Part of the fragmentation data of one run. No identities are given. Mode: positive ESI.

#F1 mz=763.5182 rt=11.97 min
Ion m/z	int
101.0717	100
102.1272	5
123.0403	3
231.1409	3
420.2436	3
421.2618	2
448.2754	4
449.2884	6
453.3024	3
479.3170	2
483.2698	3
511.3355	2
664.4554	3
693.5695	2
759.5649	9
760.5794	22
761.4310	2
761.5826	38

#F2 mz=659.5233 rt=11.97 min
Ion m/z	int
307.1890	9
317.1747	25
318.1773	4
319.1886	99
320.1934	19
321.1940	3
330.2115	2
331.1893	3
345.2041	15
347.2203	19
348.2231	3
361.2343	2
373.2375	3
375.2532	14
376.2553	2
383.1425	6
439.2037	17
440.2019	3
495.2681	47
496.2703	8
500.4186	3
551.3280	27
552.3336	6
607.3895	17
608.3898	3
656.5059	5
657.5087	39
659.5235	100

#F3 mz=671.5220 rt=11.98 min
Ion m/z	int
315.1591	3
317.1728	100
318.1771	22
319.1844	4
329.1737	2
331.1951	2
333.2061	12
335.1847	3
343.1898	4
345.2061	10
347.2192	3
357.2051	5
359.2207	57
360.2234	15
361.2361	83
362.2389	20
363.2174	3
373.2430	3
385.2401	7
387.2508	6
413.2672	3
415.2816	13
416.2929	3
668.1277	3
668.4700	4
669.4135	3
669.5115	25
671.5204	93

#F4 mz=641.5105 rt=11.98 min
Ion m/z	int
263.1619	5
275.1237	3
277.1418	2
283.2662	3
291.1575	2
299.1646	6
300.1650	4
301.1784	100
302.1824	17
303.1626	4
305.1709	7
311.2953	3
317.1754	5
319.1895	8
327.1960	6
329.2090	14
330.2148	4
331.1926	2
345.2404	10
346.2357	3
347.2189	14
357.2398	3
639.2896	2
639.4108	5
639.4989	18
639.6150	2
641.5097	54

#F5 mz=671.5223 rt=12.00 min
Ion m/z	int
315.1591	4
317.1737	100
318.1765	17
319.1798	2
331.2264	2
333.2028	14
334.2051	3
343.1878	3
345.2072	4
347.2197	6
357.2037	5
359.2205	56
360.2254	16
361.2354	91
362.2400	20
373.2292	3
385.2376	4
386.2396	2
387.2526	5
415.2814	7
667.9636	3
668.4667	3
668.5681	2
669.3295	2
669.5084	26
671.5211	77

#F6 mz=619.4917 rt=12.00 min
Ion m/z	int
123.0414	1
219.0621	2
269.9383	1
279.1594	2
287.1630	3
289.9435	2
291.1960	2
291.9445	1
319.1894	2
331.9564	2
333.2050	16
334.2090	3
351.9594	2
353.9557	1
393.9764	4
413.9759	3
415.9710	4
455.9868	5
457.9876	1
475.9912	4
477.9914	10
540.0062	20
541.0146	2
558.0199	9
616.4716	4
616.5790	3
617.4799	14
619.4921	100

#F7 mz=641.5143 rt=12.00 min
Ion m/z	int
275.1241	2
299.1638	15
301.1776	100
302.1825	18
303.1876	2
305.1698	3
311.3008	3
317.1729	4
319.1912	11
327.1973	4
329.2095	17
330.2094	4
331.1861	3
345.2020	2
345.2419	15
347.2211	28
348.2232	4
381.1932	2
639.4121	6
639.4971	16
641.5103	55

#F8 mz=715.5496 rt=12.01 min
Ion m/z	int
359.2241	3
373.1989	4
375.2146	9
377.2315	26
378.2328	4
386.2381	3
387.2185	4
389.2337	4
391.2451	11
399.2152	11
400.2195	15
401.2315	27
402.2360	8
403.2469	61
404.2517	25
405.2526	4
429.2612	9
430.2607	6
431.2761	10
473.3957	3
555.4378	3
655.4681	5
711.5115	4
711.9966	49
712.5010	52
713.0024	12
713.5326	81
715.5482	100

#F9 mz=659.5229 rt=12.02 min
Ion m/z	int
233.0753	2
307.1918	5
317.1741	7
319.1889	100
320.1921	18
321.1963	2
345.2051	7
347.2191	8
375.2535	5
439.2037	3
495.2659	6
551.3315	4
589.4817	2
656.4944	5
657.5088	19
659.5215	44

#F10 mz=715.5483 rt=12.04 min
Ion m/z	int
243.1400	3
345.2036	5
361.2003	4
361.2287	4
373.1993	7
375.2168	9
377.2296	20
378.2399	6
389.2328	5
391.2469	11
392.2452	4
399.2161	11
400.2200	8
401.2294	27
402.2292	7
403.2469	54
404.2492	17
429.2599	13
430.2663	9
431.2784	9
432.2808	3
655.4594	3
711.4995	5
711.9969	32
712.5166	39
713.0008	8
713.5324	81
715.5483	100

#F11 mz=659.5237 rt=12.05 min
Ion m/z	int
233.0757	2
307.1883	4
315.1594	4
316.1604	4
317.1721	6
319.1891	100
320.1923	18
321.1950	3
343.2263	3
345.2044	7
347.2204	7
375.2505	4
656.4943	8
657.5076	16
659.5221	43

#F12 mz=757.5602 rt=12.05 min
Ion m/z	int
251.0925	1
319.1841	1
401.2336	2
403.2474	2
415.2124	10
416.2106	3
417.2256	27
418.2301	7
419.2368	4
429.2693	4
433.2542	1
443.2417	2
443.2746	2
445.2578	4
446.2644	1
447.2783	6
469.2938	3
470.3016	2
471.3050	3
473.2859	4
474.2897	2
499.4102	3
557.4541	2
754.5688	11
755.4553	2
755.5466	28
756.0195	3
757.5610	100

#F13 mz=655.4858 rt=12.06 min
Ion m/z	int
217.1200	3
233.0768	17
315.1576	74
316.1623	12
317.1733	12
319.1887	100
320.1927	8
329.2113	4
331.1867	2
343.2268	26
344.2262	4
345.2062	7
347.2196	6
373.2356	3
499.4109	3
501.4215	3
557.4565	3
589.4766	4
652.4960	2
653.5237	9
655.4929	63

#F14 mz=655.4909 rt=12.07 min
Ion m/z	int
217.1185	3
233.0775	18
234.0798	3
315.1581	100
316.1606	18
317.1712	12
318.1762	2
319.1888	88
320.1912	9
329.2101	3
331.1866	2
343.2252	21
344.2285	4
345.2035	11
346.2047	2
347.2206	11
371.2177	2
375.2517	2
499.4124	3
501.4262	4
557.4521	3
653.5245	6
655.4914	67

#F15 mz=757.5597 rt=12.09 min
Ion m/z	int
123.0406	2
163.0730	2
319.1890	2
401.2281	7
415.2100	9
416.2128	2
417.2256	31
418.2288	8
419.2380	6
429.2620	5
443.2464	2
445.2512	2
445.2754	3
447.2746	6
448.2788	2
469.2963	6
470.2993	4
471.3043	3
473.2963	4
475.3093	2
499.4114	4
501.4149	2
557.4562	2
573.4456	2
753.5660	2
754.5659	12
755.5588	33
757.5613	100

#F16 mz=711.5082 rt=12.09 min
Ion m/z	int
123.0390	3
345.2039	5
373.2002	5
373.2383	4
375.2127	6
383.2198	5
385.2345	17
386.2378	6
387.2247	4
389.2258	4
399.2153	61
400.2195	16
401.2313	89
402.2325	21
403.2478	34
404.2501	4
427.2798	6
429.2604	13
430.2653	4
431.2748	9
432.2771	3
495.2579	3
529.4233	4
555.4356	4
708.5106	3
709.3983	3
709.5421	10
711.5114	100

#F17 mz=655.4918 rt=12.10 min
Ion m/z	int
217.1185	3
233.0769	13
315.1577	100
316.1609	17
317.1714	10
319.1881	64
320.1919	6
327.1931	2
329.2093	2
331.1890	3
343.1888	3
343.2251	15
344.2282	4
345.2042	8
347.2210	8
373.2390	3
375.2541	4
499.4087	5
501.4305	6
557.4558	3
589.4807	3
653.5146	4
655.4920	71

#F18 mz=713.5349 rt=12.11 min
Ion m/z	int
123.0419	3
345.2010	3
361.1981	6
361.2336	4
369.1961	4
373.2000	9
375.2101	5
377.2291	8
385.2365	15
386.2383	6
389.2317	7
391.2462	3
399.2159	42
400.2212	6
401.2298	74
402.2346	18
403.2457	51
404.2480	9
427.2787	4
429.2595	14
430.2632	3
431.2767	11
529.4243	3
531.4459	3
710.5424	6
711.5177	67
711.9972	22
713.5327	100

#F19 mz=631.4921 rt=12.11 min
Ion m/z	int
233.1150	3
261.1465	51
262.1492	9
275.1639	9
289.1780	14
290.1810	2
291.1565	2
303.1926	3
317.2142	3
319.1874	12
329.1558	2
331.2267	3
333.2012	2
343.2222	4
344.2252	4
345.2052	9
347.2202	100
348.2230	24
349.2274	2
351.2308	8
379.2600	3
628.4971	8
629.5107	66
631.4921	56

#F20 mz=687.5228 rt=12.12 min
Ion m/z	int
235.1313	4
317.1767	6
343.1849	4
345.2016	19
346.2082	4
347.2190	13
348.2246	7
349.1983	21
350.2044	4
359.2203	18
360.2219	4
361.1998	5
361.2343	24
362.2341	5
363.2184	6
373.2356	19
374.2417	5
375.2541	5
403.2482	14
429.2654	10
431.2779	20
432.2807	4
616.5039	10
617.4986	7
684.5284	15
685.4377	93
685.5346	78
687.5197	100

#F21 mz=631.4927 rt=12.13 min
Ion m/z	int
261.1469	24
262.1511	3
275.1629	4
289.1782	10
290.1835	3
319.1862	6
343.2277	3
344.2309	3
345.2032	3
347.2204	100
348.2231	20
349.2297	3
351.2330	3
628.5029	3
629.5109	27
631.4915	30

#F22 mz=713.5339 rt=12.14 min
Ion m/z	int
345.2088	5
361.2004	6
361.2388	7
373.2003	7
375.2148	11
377.2308	14
385.2366	20
386.2393	5
389.2312	13
391.2469	4
399.2169	40
400.2201	10
401.2314	78
402.2355	20
403.2466	49
404.2479	10
427.2543	5
429.2635	8
430.2648	4
431.2762	17
432.2791	3
642.5128	8
710.5026	5
710.5400	5
711.4368	6
711.5214	64
711.9953	6
713.5347	100

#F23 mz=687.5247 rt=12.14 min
Ion m/z	int
280.2651	4
317.1752	3
331.1911	3
343.1855	7
345.2027	17
346.2016	4
347.1837	6
347.2180	11
349.2006	10
359.2204	24
360.2228	6
361.2356	18
362.2398	5
363.2132	4
373.2350	21
374.2426	5
375.2497	5
403.2505	12
404.2472	4
429.2661	8
431.2791	25
432.2793	7
616.5002	14
617.5062	6
684.5277	14
685.4376	83
685.5323	65
687.5217	100

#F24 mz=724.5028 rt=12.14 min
Ion m/z	int
233.0754	2
281.2504	2
375.2159	2
381.2053	2
383.2219	4
385.1986	15
385.2390	2
386.2073	5
387.2188	4
387.2524	3
389.2217	2
399.2154	4
401.2299	22
402.2345	3
411.2532	3
413.2320	2
413.2742	2
415.2786	2
417.2672	3
441.2637	3
486.4035	2
589.4679	2
685.4374	29
686.4383	11
687.4383	3
721.5472	8
722.5435	3
724.5027	100

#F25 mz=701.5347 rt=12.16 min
Ion m/z	int
123.0420	3
333.1725	5
345.2059	3
347.2253	3
359.2157	8
361.2000	9
361.2361	10
362.2440	3
363.2137	8
364.2162	3
375.2484	5
377.2313	3
387.2231	7
387.2497	12
389.2312	21
390.2366	4
391.2496	3
403.2447	6
414.2710	3
415.2491	4
415.2815	4
416.2835	3
417.2610	8
431.2729	5
432.2892	3
698.5391	11
699.5381	40
701.5348	100

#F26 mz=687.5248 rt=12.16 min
Ion m/z	int
217.1208	3
317.1726	7
343.1932	6
345.2045	27
346.2077	8
347.1826	7
347.2194	13
349.2001	9
359.2202	25
360.2224	4
361.2347	44
362.2382	7
363.2154	5
373.2350	27
374.2390	9
375.2457	6
387.2499	4
403.2454	13
404.2499	4
429.2610	10
431.2777	41
432.2823	12
616.5009	12
617.4960	5
684.5265	16
685.4368	93
685.5359	80
687.5219	100

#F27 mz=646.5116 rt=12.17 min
Ion m/z	int
209.0820	2
277.1414	3
303.1539	2
303.1963	9
304.1987	2
305.1735	100
306.1770	14
307.1822	8
317.1744	3
319.1895	17
320.1906	4
331.1907	4
331.2253	11
333.2061	10
334.2095	3
347.2198	64
348.2252	13
349.2273	3
359.2594	11
360.2610	3
361.2377	3
389.2660	3
576.5353	8
577.5283	3
588.5311	3
643.5261	29
644.5237	15
646.5112	43

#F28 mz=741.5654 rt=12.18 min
Ion m/z	int
385.2342	2
399.2156	10
401.2311	100
402.2344	29
403.2423	8
429.2614	5
431.2769	9
433.2862	2
454.3008	4
738.0151	9
738.5251	4
739.0147	4
739.5510	16
741.5650	84

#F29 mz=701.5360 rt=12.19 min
Ion m/z	int
333.1683	6
334.1721	3
345.2061	7
347.2193	3
349.1954	3
357.2057	3
359.1883	6
359.2215	5
360.2232	3
361.2350	11
362.2417	4
363.2174	14
364.2220	5
375.2486	5
387.2500	25
388.2551	5
389.2310	22
390.2308	6
391.2442	2
403.2461	4
415.2850	7
416.2858	3
417.2629	10
418.2659	4
431.2794	5
698.5411	12
699.5430	52
701.5358	100

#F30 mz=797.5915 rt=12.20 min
Ion m/z	int
181.0829	2
217.1108	2
264.2673	4
285.1854	3
469.2575	2
469.2967	2
483.2684	10
484.2756	3
485.2893	59
486.2940	21
487.3005	9
489.3214	3
497.3236	2
511.3026	3
513.3219	2
513.3666	4
514.3329	2
515.3418	5
517.3522	5
793.5714	2
794.5891	5
795.5729	26
796.0604	11
797.5898	100

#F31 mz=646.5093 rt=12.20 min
Ion m/z	int
277.1387	4
291.1613	2
291.1941	5
303.1572	3
303.1946	13
304.1973	4
305.1733	100
306.1776	21
307.1901	5
308.1899	2
319.1894	13
331.2242	8
332.2289	2
333.2030	8
345.2054	3
347.2207	68
348.2238	19
359.2522	9
389.2667	6
576.5309	7
577.4932	2
588.5320	3
589.5407	3
643.5231	27
644.5206	13
646.5131	31

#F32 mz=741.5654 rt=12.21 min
Ion m/z	int
399.2172	6
401.2314	100
402.2353	22
403.2401	5
429.2610	4
431.2767	5
433.2913	4
738.0084	5
738.5130	4
739.5490	11
741.5648	72

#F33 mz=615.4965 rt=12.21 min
Ion m/z	int
233.1146	4
261.1455	7
277.1784	6
291.1940	17
303.1943	6
331.2248	100
332.2298	19
333.2321	2
613.4766	5
615.4965	58

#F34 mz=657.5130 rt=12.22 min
Ion m/z	int
217.1199	4
301.1806	3
315.1576	100
316.1608	15
317.1729	56
318.1755	8
319.1886	13
320.1918	3
329.2113	3
343.1844	7
343.2238	7
345.2061	27
345.2411	62
346.2431	17
347.2206	23
348.2245	4
373.2371	9
375.2501	18
499.4117	7
501.4329	4
557.4584	4
558.4568	3
588.5355	21
589.5350	9
654.5151	3
655.3884	3
655.4930	85
657.5137	79

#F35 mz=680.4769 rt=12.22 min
Ion m/z	int
123.0431	2
237.1123	2
281.2485	3
315.1547	5
317.1745	7
341.1731	3
341.2138	4
343.1918	9
345.2065	4
367.2263	5
368.2268	2
369.1940	2
369.2401	19
370.2442	4
371.2166	2
373.2364	5
397.2717	8
398.2722	2
427.2806	2
614.5484	3
615.4958	12
615.5546	2
616.5200	2
677.3903	2
677.4716	4
677.5258	20
678.5256	8
680.4777	100

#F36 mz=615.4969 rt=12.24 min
Ion m/z	int
181.0844	2
261.1477	3
277.1783	4
278.1839	2
279.1558	2
289.1783	2
291.1935	20
292.1982	4
303.1934	12
304.1953	2
331.2249	100
332.2292	19
613.4820	9
615.4974	65

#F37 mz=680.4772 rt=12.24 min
Ion m/z	int
315.1580	5
317.1733	14
329.1746	2
341.1802	2
341.2085	8
342.2116	2
343.1878	11
344.2032	2
345.2126	3
367.2265	3
369.2038	4
369.2429	20
370.2451	3
371.2376	2
373.2366	3
395.2583	3
397.2736	5
429.2727	2
614.5422	2
615.4967	14
615.5682	2
616.5019	5
676.5222	2
677.4083	3
677.4437	4
677.5309	20
678.5255	7
680.4767	100

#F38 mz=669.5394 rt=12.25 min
Ion m/z	int
217.1233	5
237.1110	4
301.1422	6
311.2921	6
312.2994	6
317.1732	64
318.1757	9
327.1935	13
329.2090	100
330.2141	23
333.2067	10
345.2072	13
357.2045	13
359.2203	15
361.2364	66
362.2395	9
385.2393	5
387.2492	11
415.2823	18
416.2904	6
513.4299	10
529.4276	6
666.5035	8
667.4636	13
667.5317	21
667.7762	10
667.9791	5
669.5394	71

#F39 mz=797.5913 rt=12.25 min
Ion m/z	int
123.0400	2
209.0804	3
223.0910	2
264.2697	6
265.2674	2
361.2429	2
401.2333	3
413.2681	2
469.2957	3
470.3010	3
473.3983	2
483.2741	7
484.2762	2
485.2888	79
486.2953	27
487.2999	9
511.3110	3
513.3212	6
514.3389	2
515.3362	6
517.3494	6
539.4461	2
602.5834	2
762.5343	4
794.5586	4
795.5739	18
796.0568	7
797.5914	100

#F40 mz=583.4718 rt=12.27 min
Ion m/z	int
215.1012	3
243.1361	100
244.1399	21
263.1627	2
581.2858	3
581.3659	3
583.4713	65

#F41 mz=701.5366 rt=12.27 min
Ion m/z	int
267.1214	3
345.2039	6
349.2016	5
359.2211	12
361.2064	6
361.2367	12
363.2191	15
364.2231	5
375.2549	3
386.2378	4
387.2523	71
388.2563	20
389.2319	28
390.2360	6
391.2434	6
403.2481	9
404.2467	3
413.2722	3
414.2634	4
415.2829	14
417.2586	7
418.2666	3
431.2710	4
698.5439	13
698.6133	5
699.4410	5
699.5524	100
701.5351	94

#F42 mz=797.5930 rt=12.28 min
Ion m/z	int
191.1062	3
264.2681	4
285.1801	2
469.2852	2
473.2891	2
483.2783	7
484.2775	2
485.2879	60
486.2944	15
487.2920	5
488.3047	3
489.3043	2
513.3192	6
517.3524	4
602.5837	2
641.5093	2
762.5384	2
794.5451	2
794.5970	2
795.5803	25
796.0598	3
797.5913	100

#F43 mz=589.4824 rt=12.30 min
Ion m/z	int
249.1486	6
262.2523	5
263.1624	100
264.1661	15
587.4672	5
587.5557	3
589.4816	34

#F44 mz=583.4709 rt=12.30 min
Ion m/z	int
243.1370	100
244.1394	16
245.1435	2
263.1619	2
581.2810	3
581.3679	3
583.4709	60

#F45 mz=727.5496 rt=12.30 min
Ion m/z	int
123.0425	5
319.1943	3
383.2189	5
385.1999	3
385.2340	5
387.2130	12
389.2344	21
391.2452	18
399.2134	20
400.2159	3
401.2305	88
402.2335	23
403.2464	22
404.2487	4
412.2503	3
413.2598	4
415.2517	4
417.2637	9
443.2731	3
443.3189	3
588.5344	3
685.4397	25
686.4376	21
687.4431	4
724.5576	12
725.0103	5
725.5421	34
727.5522	100

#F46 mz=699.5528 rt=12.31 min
Ion m/z	int
181.0856	5
233.0779	5
347.2203	5
349.1978	7
357.2095	9
359.2227	19
361.1989	5
361.2372	13
363.2144	12
375.2477	5
383.2230	9
385.2336	13
387.2518	84
388.2543	17
389.2352	27
390.2339	5
403.2452	19
413.2662	15
414.2725	5
415.2853	21
416.2847	5
417.2642	7
629.4541	12
696.4956	39
696.9905	35
697.1327	6
697.5358	46
699.5498	100

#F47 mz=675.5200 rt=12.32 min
Ion m/z	int
123.0410	2
307.1882	11
308.1953	1
317.1795	3
319.1872	7
320.1917	2
331.1878	1
332.1925	1
333.2058	7
335.1827	2
347.2190	4
359.2174	2
360.2137	2
361.2357	42
362.2403	7
375.2525	4
387.2492	2
415.2820	4
416.2855	4
419.2915	2
604.5089	2
671.9744	7
672.4769	6
672.5253	16
672.9832	2
673.3508	2
673.5350	55
675.5201	100

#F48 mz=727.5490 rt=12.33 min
Ion m/z	int
249.1445	4
317.1757	4
361.2360	6
383.2188	6
384.2230	7
385.2349	5
387.2169	11
388.2189	5
389.2316	15
391.2442	11
399.2136	16
401.2313	70
402.2338	15
403.2432	24
404.2466	8
413.2619	5
415.2475	10
417.2650	5
429.2545	4
431.2805	7
443.2808	4
685.4354	40
686.4432	19
687.4380	5
724.5536	13
725.0125	4
725.5396	35
727.5509	100

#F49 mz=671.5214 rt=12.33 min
Ion m/z	int
217.1258	6
307.1885	9
317.1743	9
318.1766	6
319.1895	25
327.1922	6
329.2105	75
330.2104	17
331.1859	12
333.2080	10
343.2259	7
345.2054	11
347.2207	10
357.2053	9
359.2200	16
361.2357	80
362.2399	11
375.2520	7
387.2516	9
415.2837	33
416.2858	16
419.2917	6
471.3799	7
629.4517	7
668.5473	36
669.4139	10
669.5441	68
671.5216	100

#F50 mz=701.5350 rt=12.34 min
Ion m/z	int
123.0400	3
233.0745	6
333.1672	4
347.2189	5
349.1996	8
359.2218	19
361.2002	11
361.2351	9
363.2156	23
364.2201	5
375.2470	7
386.2377	5
387.2523	64
388.2542	13
389.2282	26
390.2376	5
403.2460	17
404.2490	4
413.2680	4
415.2420	7
415.2830	12
417.2614	10
431.2784	7
630.4634	8
697.9918	5
698.5356	17
699.5539	91
701.5364	100

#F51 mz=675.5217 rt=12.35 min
Ion m/z	int
307.1916	8
308.1922	1
317.1669	1
319.1899	11
320.1930	3
331.1916	4
333.2063	5
335.1803	1
345.2085	2
347.2188	4
359.2231	1
360.2302	1
361.2360	25
362.2397	7
363.2132	2
367.2259	2
375.2538	3
387.2534	1
388.2556	1
389.2650	1
415.2809	2
416.2862	5
419.2912	3
671.9733	7
672.4764	4
672.5265	13
673.5344	44
675.5205	100

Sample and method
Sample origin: Homo sapiens
Acquired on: maXis
Study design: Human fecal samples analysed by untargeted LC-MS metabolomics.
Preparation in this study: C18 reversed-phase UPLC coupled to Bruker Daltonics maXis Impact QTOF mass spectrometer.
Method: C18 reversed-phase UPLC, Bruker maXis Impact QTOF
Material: feces
Project: ONR - Human- QTOF
Accession: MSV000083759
